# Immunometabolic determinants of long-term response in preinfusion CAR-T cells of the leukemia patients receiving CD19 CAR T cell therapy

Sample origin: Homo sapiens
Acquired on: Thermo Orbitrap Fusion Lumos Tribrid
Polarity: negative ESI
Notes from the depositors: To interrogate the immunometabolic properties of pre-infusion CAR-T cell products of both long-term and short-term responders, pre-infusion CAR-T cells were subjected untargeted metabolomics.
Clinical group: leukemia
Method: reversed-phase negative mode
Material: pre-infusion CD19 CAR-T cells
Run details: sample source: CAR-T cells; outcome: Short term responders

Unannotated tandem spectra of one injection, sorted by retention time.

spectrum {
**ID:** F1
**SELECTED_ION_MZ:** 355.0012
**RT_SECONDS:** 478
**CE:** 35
204.9887 281
210.9980 322
216.9885 215
228.9886 525
231.0044 297
244.9836 239
266.9854 1000
274.9932 324
294.9803 799
294.9994 224
314.9868 709
315.0061 206
334.9932 294
354.9995 205
}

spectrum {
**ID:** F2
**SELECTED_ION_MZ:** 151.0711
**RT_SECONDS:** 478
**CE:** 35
86.0510 372
88.0667 1000
102.9996 29
106.0772 937
109.0402 21
111.0049 27
130.9949 22
133.0597 37
151.0703 398
}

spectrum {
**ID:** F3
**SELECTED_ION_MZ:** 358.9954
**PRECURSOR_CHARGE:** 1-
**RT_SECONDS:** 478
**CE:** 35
92.9953 125
202.9923 109
204.9889 123
230.9868 118
250.9930 199
254.9856 1000
274.9919 174
278.9869 264
290.9857 220
298.9936 220
318.9805 268
319.0003 163
338.9870 184
358.9933 221
}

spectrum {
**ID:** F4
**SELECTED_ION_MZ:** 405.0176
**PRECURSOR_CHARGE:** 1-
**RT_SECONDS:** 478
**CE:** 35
238.9930 107
240.9890 1000
254.9864 104
260.9951 806
276.9893 121
278.9859 110
281.0011 704
284.9788 115
301.0078 259
304.9843 206
316.9836 103
324.9907 264
344.9776 149
344.9971 178
}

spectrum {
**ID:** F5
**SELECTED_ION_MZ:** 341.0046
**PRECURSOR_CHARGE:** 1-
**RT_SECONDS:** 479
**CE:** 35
204.9884 351
216.9883 843
232.9840 252
236.9946 567
240.9892 246
252.9886 743
254.9854 605
272.9944 298
280.9834 717
281.0024 307
300.9897 1000
320.9770 380
320.9964 620
341.0027 720
}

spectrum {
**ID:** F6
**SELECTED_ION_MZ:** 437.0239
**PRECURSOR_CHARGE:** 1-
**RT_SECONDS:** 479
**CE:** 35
240.9889 149
252.9889 695
266.9860 184
268.9837 208
272.9949 1000
288.9893 200
290.9859 194
293.0012 611
313.0081 356
316.9843 241
336.9905 276
356.9772 203
356.9970 205
377.0032 161
}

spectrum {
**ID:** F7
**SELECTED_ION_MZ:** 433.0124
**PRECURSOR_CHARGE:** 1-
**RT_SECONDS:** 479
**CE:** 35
229.0077 565
240.9887 885
249.0135 713
256.9834 385
268.9832 1000
269.0196 580
278.9851 414
288.9894 861
289.0263 377
306.9802 520
308.9958 740
312.9901 368
329.0022 484
332.9966 420
}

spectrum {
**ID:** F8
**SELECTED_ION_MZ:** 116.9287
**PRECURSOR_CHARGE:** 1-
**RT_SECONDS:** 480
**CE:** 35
73.0292 44
99.9254 1000
116.9281 906
}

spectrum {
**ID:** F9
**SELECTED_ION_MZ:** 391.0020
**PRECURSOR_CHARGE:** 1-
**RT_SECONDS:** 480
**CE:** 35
216.9885 360
244.9836 117
264.9892 118
266.9854 1000
286.9916 452
290.9875 151
302.9860 171
306.9984 138
310.9942 151
330.9806 239
331.0005 183
350.9868 222
370.9930 143
391.0001 188
}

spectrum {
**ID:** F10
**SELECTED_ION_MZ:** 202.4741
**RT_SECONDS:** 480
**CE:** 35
53.9498 57
73.9344 64
83.0073 62
99.9255 144
101.0543 59
116.9281 858
116.9953 1000
117.9283 136
135.0048 81
154.9919 365
182.9870 577
183.0060 76
}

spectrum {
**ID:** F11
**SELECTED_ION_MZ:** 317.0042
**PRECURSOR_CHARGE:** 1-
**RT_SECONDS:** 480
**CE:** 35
112.9852 390
190.9921 247
209.0014 124
228.9887 737
232.9838 130
246.9989 127
248.9953 312
256.9835 1000
257.0027 206
268.9832 125
276.9895 821
277.0083 175
296.9960 641
317.0026 292
}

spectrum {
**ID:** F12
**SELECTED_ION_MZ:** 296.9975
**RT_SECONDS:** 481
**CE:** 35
112.9852 100
116.9953 91
140.9953 161
178.9920 90
183.0116 279
190.9920 179
209.0015 101
228.9887 771
248.9951 354
256.9837 950
257.0026 124
276.9897 629
277.0080 90
296.9961 1000
}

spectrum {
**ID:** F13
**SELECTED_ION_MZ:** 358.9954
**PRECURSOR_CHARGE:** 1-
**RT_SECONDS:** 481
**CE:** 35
92.9954 141
204.9886 145
250.9930 186
254.9855 1000
274.9917 230
278.9868 268
279.0048 112
290.9855 248
298.9937 240
318.9804 290
319.0001 185
338.9869 234
339.0066 122
358.9933 342
}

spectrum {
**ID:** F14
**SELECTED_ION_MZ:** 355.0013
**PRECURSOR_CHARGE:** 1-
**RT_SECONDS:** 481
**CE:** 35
204.9888 233
210.9981 246
216.9887 225
228.9889 531
231.0045 236
244.9839 209
248.9953 210
266.9857 1000
274.9933 297
294.9805 778
294.9995 216
314.9870 785
334.9934 370
354.9997 222
}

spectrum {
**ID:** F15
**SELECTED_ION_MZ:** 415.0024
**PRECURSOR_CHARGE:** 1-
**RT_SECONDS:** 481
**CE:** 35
222.9981 497
240.9886 745
250.9929 889
268.9832 716
270.9987 1000
290.9853 760
291.0052 745
306.9803 845
311.0116 432
334.9748 963
334.9939 442
354.9809 869
374.9869 716
394.9931 539
}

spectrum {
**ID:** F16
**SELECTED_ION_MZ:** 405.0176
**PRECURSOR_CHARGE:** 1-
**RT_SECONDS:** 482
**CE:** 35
240.9885 1000
256.9837 145
260.9945 936
276.9887 129
278.9854 147
281.0007 812
301.0072 261
304.9840 164
324.9901 277
344.9769 200
344.9966 193
364.9830 119
365.0024 140
405.0157 139
}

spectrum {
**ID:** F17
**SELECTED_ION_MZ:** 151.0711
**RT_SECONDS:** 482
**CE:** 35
86.0510 332
88.0667 1000
106.0772 961
107.0500 22
130.9945 23
133.0598 32
151.0703 413
}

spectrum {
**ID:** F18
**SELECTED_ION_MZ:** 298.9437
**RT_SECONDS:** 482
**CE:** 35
79.9570 265
98.9554 140
116.9953 21
190.9921 43
210.9981 38
218.9866 61
231.0050 24
232.9837 21
238.9930 84
250.9926 21
258.9989 69
278.9857 112
279.0052 44
298.9422 1000
}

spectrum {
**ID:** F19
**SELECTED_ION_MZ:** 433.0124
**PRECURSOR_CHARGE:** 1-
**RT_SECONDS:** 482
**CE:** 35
229.0073 520
240.9886 921
249.0137 511
268.9832 959
269.0196 424
278.9852 376
288.9893 1000
289.0260 376
306.9799 572
308.9958 665
312.9902 476
329.0021 345
332.9961 513
352.9836 461
}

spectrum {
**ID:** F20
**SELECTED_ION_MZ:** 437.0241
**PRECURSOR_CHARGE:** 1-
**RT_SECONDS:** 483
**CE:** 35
252.9888 723
266.9857 169
268.9837 172
272.9948 1000
288.9899 158
290.9857 229
293.0014 638
313.0078 456
316.9844 243
336.9907 338
356.9771 168
356.9968 291
377.0034 186
437.0221 162
}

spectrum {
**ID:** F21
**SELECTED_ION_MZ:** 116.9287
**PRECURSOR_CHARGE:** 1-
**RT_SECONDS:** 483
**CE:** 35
73.0292 38
99.9254 1000
116.9281 884
}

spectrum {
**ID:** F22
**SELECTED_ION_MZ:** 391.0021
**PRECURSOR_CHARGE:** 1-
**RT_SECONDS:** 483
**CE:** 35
216.9886 300
244.9837 104
266.9855 1000
282.9991 103
286.9918 402
290.9875 135
302.9863 182
306.9987 108
310.9941 120
330.9810 211
331.0009 111
350.9872 214
370.9935 142
390.9998 162
}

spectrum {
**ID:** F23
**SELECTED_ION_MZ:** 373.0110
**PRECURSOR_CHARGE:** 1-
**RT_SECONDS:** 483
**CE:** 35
216.9888 279
228.9889 1000
248.9952 887
264.9889 300
266.9857 452
269.0011 633
284.9953 168
292.9840 454
312.9904 435
332.9775 343
332.9967 396
352.9834 242
353.0031 287
373.0094 269
}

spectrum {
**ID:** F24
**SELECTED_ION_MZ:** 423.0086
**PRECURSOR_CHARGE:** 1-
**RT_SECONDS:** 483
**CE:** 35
228.9891 141
248.9952 148
256.9841 137
266.9862 192
278.9855 1000
298.9922 504
302.9877 144
314.9861 215
318.9986 243
322.9943 141
342.9807 293
362.9868 227
382.9933 177
423.0067 198
}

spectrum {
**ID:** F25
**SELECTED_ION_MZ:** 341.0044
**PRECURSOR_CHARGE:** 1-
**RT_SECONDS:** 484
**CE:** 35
92.9955 238
204.9889 462
216.9887 750
236.9953 554
252.9890 864
254.9858 865
260.9964 271
272.9952 382
280.9836 821
281.0027 356
300.9903 1000
320.9774 462
320.9966 807
341.0031 787
}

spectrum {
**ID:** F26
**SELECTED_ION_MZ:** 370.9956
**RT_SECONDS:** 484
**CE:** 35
216.9884 711
244.9834 508
262.9924 382
264.9891 448
266.9852 1000
270.9984 382
282.9799 450
286.9915 472
290.9865 648
302.9856 384
310.9935 515
330.9807 742
331.0001 554
350.9867 562
}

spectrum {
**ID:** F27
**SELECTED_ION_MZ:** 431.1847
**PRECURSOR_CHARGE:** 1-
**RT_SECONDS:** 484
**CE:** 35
246.9985 828
267.0042 747
278.9854 532
287.0107 948
302.9860 788
306.9807 710
307.0174 502
310.9938 530
330.9807 850
350.9868 908
355.1674 1000
370.9933 505
385.1777 781
431.1829 858
}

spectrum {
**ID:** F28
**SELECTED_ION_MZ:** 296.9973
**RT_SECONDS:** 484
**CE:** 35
68.9954 161
112.9851 116
140.9953 124
183.0116 280
184.0193 72
190.9921 188
209.0008 77
228.9886 706
236.9966 106
248.9950 384
256.9835 939
276.9895 776
277.0082 99
296.9958 1000
}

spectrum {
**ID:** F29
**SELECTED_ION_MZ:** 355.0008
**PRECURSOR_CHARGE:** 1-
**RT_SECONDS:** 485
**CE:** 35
204.9888 291
210.9981 302
228.9887 607
231.0045 238
244.9836 287
248.9953 216
266.9856 1000
274.9932 336
294.9805 932
294.9996 315
314.9869 896
315.0063 240
334.9934 352
354.9994 218
}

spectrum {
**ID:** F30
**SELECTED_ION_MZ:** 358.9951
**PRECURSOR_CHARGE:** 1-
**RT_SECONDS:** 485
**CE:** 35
92.9954 164
204.9888 169
232.9839 160
250.9931 215
254.9856 1000
274.9917 186
278.9865 301
279.0052 159
290.9857 318
298.9936 273
318.9807 374
319.0000 215
338.9868 343
358.9934 306
}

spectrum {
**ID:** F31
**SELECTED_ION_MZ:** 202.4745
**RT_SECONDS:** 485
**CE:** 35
68.9979 61
74.0881 71
79.0025 61
99.9255 143
116.9282 775
116.9954 1000
117.9283 159
132.9903 91
154.9922 305
182.9871 520
}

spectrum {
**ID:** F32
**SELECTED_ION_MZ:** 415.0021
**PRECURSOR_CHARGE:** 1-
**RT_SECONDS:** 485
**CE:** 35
222.9981 489
240.9887 763
250.9930 1000
268.9834 831
270.9989 878
288.9896 529
290.9854 857
291.0053 800
306.9806 940
314.9868 517
315.0058 470
334.9753 902
354.9808 973
374.9869 698
}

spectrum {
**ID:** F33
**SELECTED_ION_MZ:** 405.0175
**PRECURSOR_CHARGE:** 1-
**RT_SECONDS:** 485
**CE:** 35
240.9886 1000
254.9857 116
260.9947 902
276.9888 157
278.9857 204
281.0008 794
296.9955 125
301.0074 310
304.9841 240
316.9832 119
324.9900 326
344.9770 199
344.9966 230
364.9835 136
}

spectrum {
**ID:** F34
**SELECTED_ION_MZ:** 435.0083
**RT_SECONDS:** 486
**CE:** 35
240.9888 532
268.9832 542
286.9926 337
288.9895 408
290.9852 1000
306.9802 535
310.9919 568
326.9858 422
330.9984 328
334.9750 508
334.9941 312
354.9808 657
374.9865 627
394.9930 325
}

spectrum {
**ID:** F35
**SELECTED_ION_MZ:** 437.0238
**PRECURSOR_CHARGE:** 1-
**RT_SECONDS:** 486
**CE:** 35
240.9889 137
252.9889 650
266.9860 142
268.9837 136
272.9949 1000
288.9891 226
290.9858 223
293.0013 618
313.0077 375
316.9845 233
336.9905 248
356.9773 221
356.9970 251
437.0219 143
}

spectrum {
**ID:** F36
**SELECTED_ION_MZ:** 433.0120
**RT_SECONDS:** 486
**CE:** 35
229.0078 450
240.9890 683
249.0142 427
256.9839 379
268.9838 1000
269.0199 475
278.9856 392
288.9897 908
306.9806 535
308.9965 705
312.9902 431
329.0026 386
332.9969 386
352.9835 404
}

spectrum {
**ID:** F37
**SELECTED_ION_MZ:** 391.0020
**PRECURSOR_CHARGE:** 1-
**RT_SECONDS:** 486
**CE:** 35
216.9885 307
244.9836 149
264.9893 142
266.9854 1000
286.9917 450
290.9870 122
302.9860 204
304.9827 151
306.9985 142
310.9940 152
330.9808 339
350.9871 257
370.9931 157
390.9998 154
}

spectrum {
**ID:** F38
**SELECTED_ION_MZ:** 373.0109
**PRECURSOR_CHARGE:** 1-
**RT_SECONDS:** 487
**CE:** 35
216.9887 298
228.9888 1000
248.9952 949
264.9888 451
266.9855 694
269.0011 509
284.9953 191
292.9840 522
312.9901 538
332.9773 470
332.9970 416
352.9833 235
353.0031 267
373.0092 375
}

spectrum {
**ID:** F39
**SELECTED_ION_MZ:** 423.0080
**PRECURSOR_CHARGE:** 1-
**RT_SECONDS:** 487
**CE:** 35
228.9891 142
248.9952 134
266.9857 146
274.9930 123
278.9854 1000
298.9919 558
314.9861 199
318.9987 272
342.9805 308
343.0007 121
362.9869 254
382.9931 171
402.9992 123
423.0060 213
}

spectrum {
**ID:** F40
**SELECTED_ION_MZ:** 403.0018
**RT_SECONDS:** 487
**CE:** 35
228.9890 459
238.9931 447
248.9950 440
256.9838 539
274.9933 467
278.9854 1000
282.9990 412
298.9921 627
302.9870 586
314.9864 468
322.9750 408
322.9938 468
342.9808 756
362.9875 583
}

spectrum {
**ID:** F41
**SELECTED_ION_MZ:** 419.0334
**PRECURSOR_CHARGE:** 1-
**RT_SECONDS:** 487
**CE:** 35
228.9888 484
234.9985 777
255.0045 1000
266.9856 574
275.0105 872
290.9857 994
294.9804 539
295.0168 427
298.9937 392
314.9867 391
318.9806 949
338.9866 877
358.9932 591
378.9996 389
}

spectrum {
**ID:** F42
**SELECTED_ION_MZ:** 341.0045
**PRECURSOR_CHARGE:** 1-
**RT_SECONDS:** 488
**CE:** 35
204.9888 333
216.9886 569
236.9951 339
240.9896 215
252.9887 735
254.9855 841
260.9958 285
272.9948 455
280.9833 726
281.0028 200
300.9897 1000
320.9771 472
320.9965 627
341.0029 656
}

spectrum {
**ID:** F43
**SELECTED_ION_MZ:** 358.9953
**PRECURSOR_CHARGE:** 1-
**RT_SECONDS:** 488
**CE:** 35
92.9953 202
204.9887 151
232.9835 160
250.9931 174
254.9855 1000
274.9917 296
278.9864 334
279.0050 140
290.9854 418
298.9934 267
318.9807 461
319.0000 164
338.9870 400
358.9933 384
}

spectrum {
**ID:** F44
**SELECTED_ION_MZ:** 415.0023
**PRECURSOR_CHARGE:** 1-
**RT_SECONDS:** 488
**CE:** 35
240.9886 652
250.9930 1000
268.9833 819
270.9989 778
288.9892 495
290.9852 740
291.0052 583
306.9803 970
314.9868 503
326.9858 522
334.9747 874
354.9808 894
374.9866 914
394.9929 523
}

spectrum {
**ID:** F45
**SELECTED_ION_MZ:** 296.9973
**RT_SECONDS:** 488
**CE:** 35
68.9955 76
112.9852 87
140.9952 93
178.9921 91
183.0116 245
190.9924 123
228.9886 527
236.9968 119
248.9949 313
256.9835 838
257.0018 113
276.9894 598
277.0086 100
296.9959 1000
}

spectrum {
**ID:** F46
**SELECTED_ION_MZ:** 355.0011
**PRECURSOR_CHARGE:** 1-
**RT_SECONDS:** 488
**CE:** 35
204.9886 302
210.9981 222
228.9890 490
231.0047 270
244.9837 284
246.9986 186
266.9856 1000
274.9934 368
294.9806 784
294.9998 373
314.9870 1000
315.0066 247
334.9933 327
355.0000 196
}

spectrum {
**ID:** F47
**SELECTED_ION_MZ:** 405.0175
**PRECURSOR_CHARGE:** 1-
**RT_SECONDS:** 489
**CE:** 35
240.9888 1000
260.9949 920
276.9888 200
278.9854 260
281.0012 742
296.9955 167
301.0076 282
304.9841 247
316.9831 144
324.9904 387
344.9772 306
344.9969 219
364.9831 187
365.0030 176
}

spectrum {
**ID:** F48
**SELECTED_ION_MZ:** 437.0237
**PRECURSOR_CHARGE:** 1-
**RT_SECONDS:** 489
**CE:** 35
252.9889 728
266.9863 162
272.9950 1000
288.9894 195
290.9859 337
293.0014 741
313.0079 422
316.9844 277
336.9904 355
356.9774 333
356.9969 334
376.9834 191
377.0036 159
397.0096 164
}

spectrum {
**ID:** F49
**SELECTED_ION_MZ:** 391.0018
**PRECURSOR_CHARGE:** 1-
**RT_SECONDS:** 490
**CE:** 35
216.9885 296
244.9839 98
262.9930 98
264.9894 120
266.9855 1000
286.9917 410
290.9875 118
302.9861 214
306.9988 133
310.9939 110
330.9809 275
350.9873 263
370.9934 180
391.0000 197
}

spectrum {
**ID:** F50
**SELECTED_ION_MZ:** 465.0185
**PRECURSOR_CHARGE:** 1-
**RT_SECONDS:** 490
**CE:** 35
252.9890 568
261.0139 439
272.9951 509
280.9834 568
281.0201 331
290.9853 682
300.9897 1000
301.0265 354
318.9808 550
320.9961 924
338.9864 354
341.0026 717
356.9769 388
404.9778 349
}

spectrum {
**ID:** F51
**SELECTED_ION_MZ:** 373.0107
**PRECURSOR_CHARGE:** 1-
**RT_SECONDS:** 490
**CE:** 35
216.9887 416
228.9888 865
248.9951 815
264.9888 453
266.9855 1000
269.0012 503
292.9837 502
304.9832 352
312.9903 572
332.9775 792
332.9970 513
352.9834 397
353.0031 348
373.0093 337
}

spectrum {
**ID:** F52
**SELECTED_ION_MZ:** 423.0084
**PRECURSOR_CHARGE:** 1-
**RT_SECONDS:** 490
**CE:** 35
248.9948 148
256.9837 136
266.9858 151
274.9930 136
278.9854 1000
298.9919 635
314.9863 180
318.9987 245
322.9938 151
342.9807 449
362.9871 337
382.9929 212
402.9990 154
423.0061 222
}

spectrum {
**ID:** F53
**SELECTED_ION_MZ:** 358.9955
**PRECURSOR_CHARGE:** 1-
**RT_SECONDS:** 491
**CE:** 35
92.9953 166
204.9885 146
250.9930 161
252.9888 134
254.9856 1000
274.9919 205
278.9864 260
290.9856 330
298.9935 243
318.9805 430
319.0002 179
338.9868 294
339.0063 160
358.9933 366
}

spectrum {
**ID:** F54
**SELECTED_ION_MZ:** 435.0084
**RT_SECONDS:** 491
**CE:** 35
240.9887 392
268.9831 420
288.9888 363
290.9850 1000
306.9801 482
310.9920 438
326.9854 480
328.9824 347
330.9984 353
334.9747 479
354.9806 630
355.0004 320
374.9864 719
394.9926 405
}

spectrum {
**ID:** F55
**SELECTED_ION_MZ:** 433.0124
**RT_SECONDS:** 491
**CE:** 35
240.9885 845
249.0135 402
256.9833 470
268.9832 958
276.9892 402
278.9853 427
288.9892 1000
306.9801 769
308.9957 848
312.9897 556
328.9821 409
329.0023 544
332.9963 526
392.9768 427
}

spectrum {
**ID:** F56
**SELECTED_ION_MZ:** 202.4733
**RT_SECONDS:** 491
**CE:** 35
55.9375 55
66.9985 66
99.9255 185
116.9282 1000
116.9954 912
117.9284 104
132.9904 100
135.0047 69
154.9921 308
156.1472 81
163.0005 70
182.9871 453
}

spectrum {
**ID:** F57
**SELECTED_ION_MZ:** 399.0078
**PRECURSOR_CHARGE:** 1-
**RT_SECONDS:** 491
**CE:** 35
252.9890 240
255.0047 254
266.9855 219
272.9952 188
290.9856 896
291.0049 190
298.9937 274
318.9807 1000
318.9999 258
338.9868 768
339.0065 254
358.9929 584
378.9993 387
399.0067 256
}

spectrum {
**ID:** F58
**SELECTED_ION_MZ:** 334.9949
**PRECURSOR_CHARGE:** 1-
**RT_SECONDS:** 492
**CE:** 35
178.9922 182
216.9887 195
226.9923 225
228.9888 501
244.9836 263
246.9983 230
254.9872 137
266.9856 916
274.9931 401
294.9805 987
294.9997 321
314.9869 1000
315.0062 235
334.9932 399
}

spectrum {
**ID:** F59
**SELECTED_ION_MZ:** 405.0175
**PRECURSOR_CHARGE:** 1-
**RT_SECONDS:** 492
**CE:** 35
240.9887 907
254.9860 179
260.9947 1000
276.9888 193
278.9851 373
281.0009 870
301.0074 317
304.9839 310
316.9827 185
324.9900 449
344.9768 382
344.9966 295
364.9827 249
365.0026 190
}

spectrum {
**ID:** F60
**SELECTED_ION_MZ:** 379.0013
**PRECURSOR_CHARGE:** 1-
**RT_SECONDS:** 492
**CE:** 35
250.9931 157
252.9889 220
270.9988 154
278.9873 205
290.9854 875
298.9937 283
310.9924 161
311.1682 790
318.9806 1000
318.9998 284
338.9868 809
339.0061 172
358.9931 559
378.9992 733
}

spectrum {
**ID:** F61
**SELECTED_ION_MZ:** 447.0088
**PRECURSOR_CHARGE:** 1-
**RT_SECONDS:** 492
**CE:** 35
234.9983 405
262.9929 691
282.9988 1000
290.9851 486
302.9851 557
303.0054 670
318.9802 587
322.9915 432
323.0118 395
338.9861 479
346.9748 441
366.9806 560
386.9868 536
406.9933 459
}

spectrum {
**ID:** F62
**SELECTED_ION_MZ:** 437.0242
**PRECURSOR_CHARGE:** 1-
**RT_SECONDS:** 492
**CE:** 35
240.9892 170
252.9889 723
272.9948 1000
288.9892 205
290.9854 387
293.0012 717
313.0078 440
316.9841 203
328.9829 252
336.9904 293
356.9771 330
356.9970 244
376.9829 257
377.0035 201
}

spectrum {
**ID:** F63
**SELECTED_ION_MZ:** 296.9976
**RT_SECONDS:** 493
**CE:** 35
68.9954 150
112.9852 144
140.9953 96
149.0092 88
183.0116 241
190.9920 197
228.9888 678
236.9972 100
248.9949 333
256.9836 954
257.0021 154
276.9897 777
277.0082 109
296.9959 1000
}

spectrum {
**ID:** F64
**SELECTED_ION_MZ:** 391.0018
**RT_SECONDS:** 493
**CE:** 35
216.9885 339
262.9930 79
264.9890 144
266.9854 1000
286.9917 461
290.9873 114
302.9859 237
306.9986 152
310.9940 114
330.9807 320
331.0003 116
350.9870 250
370.9931 213
391.0000 276
}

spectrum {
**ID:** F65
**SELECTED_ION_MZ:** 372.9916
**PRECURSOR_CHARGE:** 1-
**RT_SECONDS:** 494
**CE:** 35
216.9886 357
228.9889 591
248.9952 548
264.9889 332
266.9855 1000
269.0012 358
286.9917 241
292.9837 408
304.9831 262
312.9902 484
332.9774 738
332.9969 443
352.9834 341
353.0033 234
}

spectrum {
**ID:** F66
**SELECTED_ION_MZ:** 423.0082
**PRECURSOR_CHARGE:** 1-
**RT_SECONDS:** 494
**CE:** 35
228.9892 122
248.9953 139
266.9858 146
278.9854 1000
298.9920 615
302.9874 122
314.9861 253
318.9984 315
322.9944 130
342.9807 383
362.9873 277
382.9933 229
402.9990 145
423.0067 187
}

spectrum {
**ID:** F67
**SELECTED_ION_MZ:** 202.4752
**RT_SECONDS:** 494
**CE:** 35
99.0930 54
99.9253 183
100.9335 62
109.8749 64
116.9280 938
116.9953 1000
117.9284 118
132.9900 81
154.9920 244
182.9869 439
183.0062 92
}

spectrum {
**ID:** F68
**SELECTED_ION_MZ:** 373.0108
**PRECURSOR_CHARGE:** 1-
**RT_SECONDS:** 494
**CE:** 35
216.9885 309
228.9888 696
248.9951 634
264.9890 372
266.9855 1000
269.0011 400
292.9838 389
304.9831 236
312.9901 404
332.9774 777
332.9969 355
352.9832 370
353.0031 271
373.0095 349
}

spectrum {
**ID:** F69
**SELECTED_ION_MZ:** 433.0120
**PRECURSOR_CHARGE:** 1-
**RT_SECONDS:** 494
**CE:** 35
228.9887 359
240.9887 744
264.9890 432
268.9836 1000
278.9856 390
288.9895 997
306.9803 730
308.9960 868
312.9900 602
324.9896 414
332.9959 540
352.9831 496
353.0031 424
392.9771 367
}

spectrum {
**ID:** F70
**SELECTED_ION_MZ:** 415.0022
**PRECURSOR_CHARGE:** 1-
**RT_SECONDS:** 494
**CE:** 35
240.9885 681
250.9929 863
268.9831 653
270.9987 788
290.9851 736
291.0052 657
306.9802 844
314.9865 691
334.9745 846
334.9935 672
354.9805 914
374.9864 1000
394.9934 507
414.9993 574
}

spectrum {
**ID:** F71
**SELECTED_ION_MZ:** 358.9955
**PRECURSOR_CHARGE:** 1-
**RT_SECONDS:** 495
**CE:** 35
204.9887 119
250.9929 183
252.9891 117
254.9855 1000
270.9987 128
274.9916 189
278.9863 291
290.9855 395
298.9933 264
299.0117 124
318.9806 511
319.0000 175
338.9867 349
358.9932 463
}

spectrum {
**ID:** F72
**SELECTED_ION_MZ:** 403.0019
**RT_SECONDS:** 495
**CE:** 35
228.9891 349
256.9839 402
266.9858 412
274.9930 358
278.9855 1000
298.9921 679
302.9869 818
314.9862 561
322.9936 624
342.9805 819
342.9999 443
362.9868 638
382.9933 509
402.9993 539
}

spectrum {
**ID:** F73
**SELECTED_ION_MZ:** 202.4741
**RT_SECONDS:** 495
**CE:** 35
99.9254 163
104.0328 59
115.1371 61
116.9281 892
116.9953 1000
117.9282 105
119.0113 69
151.1377 57
153.8651 58
154.9922 302
182.9869 470
}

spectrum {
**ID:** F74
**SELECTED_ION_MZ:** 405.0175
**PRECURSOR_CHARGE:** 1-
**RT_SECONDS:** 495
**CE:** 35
240.9888 1000
260.9947 996
276.9886 220
278.9853 412
281.0009 920
301.0073 337
304.9838 314
316.9825 211
324.9902 519
344.9767 342
344.9964 354
364.9824 334
365.0026 242
405.0159 218
}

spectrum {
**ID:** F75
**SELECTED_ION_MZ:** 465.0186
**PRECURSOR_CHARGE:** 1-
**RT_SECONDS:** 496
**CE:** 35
252.9887 501
261.0135 381
272.9947 482
280.9833 588
281.0194 363
290.9853 553
300.9897 1000
318.9801 411
320.9957 700
324.9902 380
340.9820 386
341.0024 497
361.0085 336
404.9772 371
}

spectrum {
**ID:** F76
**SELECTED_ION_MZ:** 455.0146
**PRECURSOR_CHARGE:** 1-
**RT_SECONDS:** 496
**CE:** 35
240.9890 226
268.9838 148
290.9854 1000
306.9804 166
310.9921 533
326.9858 253
328.9827 174
330.9984 382
351.0051 145
354.9805 327
374.9868 424
394.9930 276
414.9991 193
455.0119 266
}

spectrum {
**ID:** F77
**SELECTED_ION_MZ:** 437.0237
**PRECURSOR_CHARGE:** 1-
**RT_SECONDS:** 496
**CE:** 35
252.9888 689
272.9948 1000
288.9891 187
290.9854 482
293.0012 619
313.0077 439
316.9841 264
328.9828 266
336.9903 320
356.9770 416
356.9968 371
376.9830 242
377.0031 191
396.9895 271
}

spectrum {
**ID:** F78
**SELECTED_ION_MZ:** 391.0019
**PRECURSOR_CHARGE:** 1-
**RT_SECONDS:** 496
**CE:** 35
216.9886 294
262.9925 80
264.9890 139
266.9854 1000
286.9916 485
290.9869 105
302.9858 276
306.9983 146
310.9937 119
330.9807 333
331.0004 96
350.9867 330
370.9930 206
390.9996 244
}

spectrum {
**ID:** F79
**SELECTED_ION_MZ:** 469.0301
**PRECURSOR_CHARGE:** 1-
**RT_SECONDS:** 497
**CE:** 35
264.9887 702
284.9949 969
300.9896 193
302.9856 325
305.0013 1000
320.9958 208
325.0076 675
340.9825 283
345.0144 241
348.9903 301
368.9767 247
368.9967 253
388.9824 209
389.0034 244
}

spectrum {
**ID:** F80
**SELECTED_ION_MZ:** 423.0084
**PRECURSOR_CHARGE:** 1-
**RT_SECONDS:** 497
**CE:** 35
228.9889 99
248.9952 109
266.9856 102
276.9893 89
278.9853 1000
298.9920 501
314.9857 204
318.9984 232
322.9939 96
342.9805 283
362.9868 273
382.9932 198
402.9992 126
423.0063 129
}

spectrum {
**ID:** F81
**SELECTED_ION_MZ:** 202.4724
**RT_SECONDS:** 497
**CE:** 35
91.0862 63
99.0457 67
99.9254 158
116.9281 971
116.9954 1000
117.9283 189
117.9370 63
135.0047 110
137.1060 82
154.9924 194
158.0220 60
182.9870 462
199.9937 75
}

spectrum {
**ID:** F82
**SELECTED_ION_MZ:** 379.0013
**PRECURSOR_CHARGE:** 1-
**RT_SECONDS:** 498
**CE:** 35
250.9928 149
252.9887 246
270.9986 176
278.9874 163
290.9855 880
298.9936 286
310.9923 188
311.1681 734
318.9806 1000
318.9998 209
338.9867 843
339.0063 194
358.9930 575
378.9992 791
}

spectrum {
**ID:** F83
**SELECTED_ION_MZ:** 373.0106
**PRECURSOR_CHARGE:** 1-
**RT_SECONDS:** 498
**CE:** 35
216.9884 324
228.9886 694
248.9950 693
264.9886 427
266.9853 1000
269.0009 369
292.9836 416
304.9825 277
312.9901 481
332.9772 817
332.9966 469
352.9830 315
353.0029 308
373.0090 296
}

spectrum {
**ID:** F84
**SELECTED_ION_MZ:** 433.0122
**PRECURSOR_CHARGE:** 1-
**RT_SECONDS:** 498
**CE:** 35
240.9887 788
268.9834 1000
276.9887 349
288.9894 823
306.9804 606
308.9958 678
312.9896 424
326.9865 360
328.9818 377
329.0022 534
332.9961 517
352.9833 474
353.0027 384
392.9768 351
}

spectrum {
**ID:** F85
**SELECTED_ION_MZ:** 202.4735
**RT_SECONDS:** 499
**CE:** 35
66.9987 67
99.9256 136
116.9280 1000
116.9952 822
117.9281 150
132.9897 78
144.9247 64
154.9921 314
182.9869 448
183.0059 70
}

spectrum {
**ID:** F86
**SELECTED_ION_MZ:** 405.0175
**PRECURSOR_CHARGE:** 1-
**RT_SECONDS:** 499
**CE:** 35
240.9885 993
260.9944 1000
276.9883 251
278.9850 414
281.0007 941
301.0070 308
304.9839 213
316.9822 279
324.9897 498
344.9765 422
344.9964 361
364.9822 374
365.0025 260
384.9889 233
}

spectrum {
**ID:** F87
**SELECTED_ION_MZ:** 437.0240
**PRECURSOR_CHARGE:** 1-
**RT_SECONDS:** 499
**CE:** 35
252.9889 617
272.9948 1000
288.9891 227
290.9853 547
293.0012 705
313.0077 433
316.9844 225
328.9828 318
336.9904 386
356.9772 537
356.9969 330
376.9829 356
377.0034 232
396.9888 266
}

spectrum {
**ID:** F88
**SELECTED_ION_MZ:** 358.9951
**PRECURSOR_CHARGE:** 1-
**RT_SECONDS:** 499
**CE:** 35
250.9928 183
252.9888 205
254.9854 1000
270.9987 173
274.9916 202
278.9862 406
279.0046 199
290.9852 580
298.9931 396
318.9801 711
318.9997 225
338.9863 643
339.0061 178
358.9930 620
}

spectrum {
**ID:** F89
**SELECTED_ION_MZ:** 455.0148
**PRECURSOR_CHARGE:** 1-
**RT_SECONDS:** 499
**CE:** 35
240.9894 171
290.9854 1000
310.9922 665
326.9865 309
328.9827 237
330.9984 442
334.9943 171
351.0049 182
354.9810 300
374.9869 427
394.9932 315
414.9997 210
435.0063 218
455.0129 288
}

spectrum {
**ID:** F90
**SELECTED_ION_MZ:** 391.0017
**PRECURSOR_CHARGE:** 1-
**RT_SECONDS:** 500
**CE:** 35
216.9884 216
254.9862 104
264.9890 142
266.9854 1000
282.9992 104
286.9916 521
302.9859 303
306.9983 175
310.9938 148
330.9806 348
331.0002 132
350.9866 347
370.9927 258
390.9996 328
}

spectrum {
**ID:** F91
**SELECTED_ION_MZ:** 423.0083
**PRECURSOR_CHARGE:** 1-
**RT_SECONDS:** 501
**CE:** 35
228.9885 107
266.9857 132
278.9852 1000
298.9918 600
314.9858 260
316.9825 147
318.9983 273
334.9931 103
342.9804 336
343.0003 123
362.9868 248
382.9935 202
402.9993 159
423.0060 180
}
